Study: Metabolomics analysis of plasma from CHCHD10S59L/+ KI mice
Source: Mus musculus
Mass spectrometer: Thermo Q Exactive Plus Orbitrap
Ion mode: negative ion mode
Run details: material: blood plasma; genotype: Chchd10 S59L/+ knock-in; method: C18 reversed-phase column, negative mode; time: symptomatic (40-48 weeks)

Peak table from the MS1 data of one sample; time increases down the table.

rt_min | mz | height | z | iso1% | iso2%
8.64 | 475.160 | 3.3e5 | - | - | -
8.64 | 504.178 | 3.0e5 | - | - | -
8.64 | 629.343 | 2.2e5 | - | - | -
8.64 | 118.932 | 2.0e5 | - | - | -
8.64 | 82.717 | 1.7e5 | - | - | -
8.64 | 71.012 | 1.7e5 | - | - | -
8.65 | 270.075 | 9.8e5 | - | - | -
8.65 | 168.102 | 9.4e5 | - | - | -
8.65 | 132.867 | 5.4e5 | - | - | -
8.65 | 326.032 | 5.1e5 | - | - | -
8.65 | 271.131 | 3.6e5 | - | - | -
8.65 | 312.060 | 2.6e5 | - | - | -
8.65 | 100.925 | 2.0e5 | - | - | -
8.65 | 100.932 | 1.5e5 | - | - | -
8.65 | 518.157 | 9.6e5 | - | - | -
8.65 | 604.320 | 8.1e5 | - | - | -
8.65 | 472.152 | 7.8e5 | 1 | 51 | -
8.65 | 123.080 | 5.6e5 | - | - | -
8.65 | 169.086 | 5.5e5 | - | - | -
8.65 | 186.314 | 3.4e5 | - | - | -
8.65 | 456.201 | 3.2e5 | - | - | -
8.65 | 317.075 | 2.9e5 | - | - | -
8.65 | 232.119 | 2.9e5 | - | - | -
8.65 | 129.018 | 2.3e5 | - | - | -
8.65 | 299.065 | 1.9e5 | - | - | -
8.65 | 255.099 | 1.7e5 | - | - | -
8.65 | 464.208 | 7.1e5 | - | - | -
8.65 | 321.978 | 5.1e5 | - | - | -
8.65 | 458.191 | 4.1e5 | - | - | -
8.65 | 338.054 | 2.7e5 | - | - | -
8.65 | 306.043 | 1.7e5 | - | - | -
8.66 | 256.106 | 3.7e5 | - | - | -
8.66 | 453.176 | 3.5e5 | - | - | -
8.66 | 215.009 | 1.7e5 | - | - | -
8.66 | 103.039 | 1.6e5 | - | - | -
8.66 | 363.063 | 6.4e5 | - | - | -
8.66 | 119.034 | 5.3e5 | - | - | -
8.66 | 319.981 | 4.0e5 | - | - | -
8.67 | 390.077 | 5.4e5 | - | - | -
8.67 | 525.175 | 4.5e5 | - | - | -
8.67 | 323.976 | 3.0e5 | - | - | -
8.67 | 131.070 | 2.9e5 | - | - | -
8.67 | 282.096 | 2.0e5 | - | - | -
8.67 | 270.067 | 9.9e5 | 1 | 11 | -
8.67 | 519.161 | 1.8e5 | - | - | -
8.67 | 317.057 | 1.6e5 | - | - | -
8.68 | 134.864 | 3.2e5 | - | - | -
8.68 | 258.992 | 2.5e5 | - | - | -
8.68 | 300.094 | 1.9e5 | - | - | -
8.68 | 452.048 | 1.6e5 | - | - | -
8.68 | 224.056 | 9.4e5 | 1 | 25 | -
8.68 | 384.060 | 5.2e5 | - | - | -
8.68 | 160.040 | 3.2e5 | - | - | -
8.68 | 399.024 | 2.9e5 | - | - | -
8.68 | 298.128 | 2.9e5 | - | - | -
8.68 | 274.130 | 1.9e5 | - | - | -
8.69 | 233.106 | 3.6e5 | - | - | -
8.69 | 243.135 | 3.2e5 | - | - | -
8.69 | 186.048 | 2.5e5 | - | - | -
8.69 | 100.932 | 1.8e5 | - | - | -
8.69 | 315.042 | 3.1e5 | - | - | -
8.69 | 275.024 | 2.0e5 | - | - | -
8.70 | 219.951 | 1.8e5 | - | - | -
8.71 | 276.091 | 6.5e5 | 1 | 13 | -
8.71 | 601.198 | 7.4e5 | 2 | 58 | -
8.71 | 253.029 | 4.3e5 | 1 | 12 | -
8.71 | 118.926 | 3.3e5 | - | - | -
8.72 | 227.092 | 5.1e5 | 1 | 17 | -
8.72 | 225.897 | 2.6e5 | - | - | -
8.72 | 231.087 | 1.8e5 | - | - | -
8.72 | 233.931 | 1.6e5 | - | - | -
8.73 | 170.833 | 2.5e5 | - | - | -
8.73 | 159.056 | 1.5e5 | - | - | -
8.74 | 239.903 | 2.5e5 | - | - | -
8.74 | 170.118 | 1.7e5 | - | - | -
8.74 | 230.140 | 9.4e5 | 1 | 11 | -
8.74 | 240.124 | 5.5e5 | 1 | 13 | -
8.74 | 211.918 | 2.9e5 | - | - | -
8.74 | 302.071 | 2.8e5 | - | - | -
8.74 | 224.106 | 2.3e5 | - | - | -
8.74 | 248.151 | 9.3e5 | 1 | 12 | -
8.74 | 238.122 | 5.4e5 | 1 | 13 | -
8.74 | 61.987 | 4.1e5 | - | - | -
8.74 | 193.951 | 1.7e5 | - | - | -
8.74 | 201.889 | 1.6e5 | - | - | -
8.75 | 198.936 | 2.2e5 | - | - | -
8.75 | 117.918 | 5.1e5 | - | - | -
8.75 | 220.061 | 2.8e5 | - | - | -
8.75 | 136.871 | 1.9e5 | - | - | -
8.75 | 122.893 | 1.5e5 | - | - | -
8.76 | 103.919 | 5.9e5 | - | - | -
8.76 | 333.120 | 3.5e5 | 1 | 18 | -
8.76 | 235.138 | 1.8e5 | - | - | -
8.76 | 240.119 | 1.7e5 | - | - | -
8.77 | 118.926 | 3.4e5 | - | - | -
8.77 | 145.923 | 1.8e5 | - | - | -
8.77 | 196.010 | 4.6e5 | - | - | -
8.77 | 177.956 | 2.8e5 | - | - | -
8.78 | 178.977 | 1.7e5 | - | - | -
8.79 | 454.239 | 5.6e5 | 1 | 26 | -
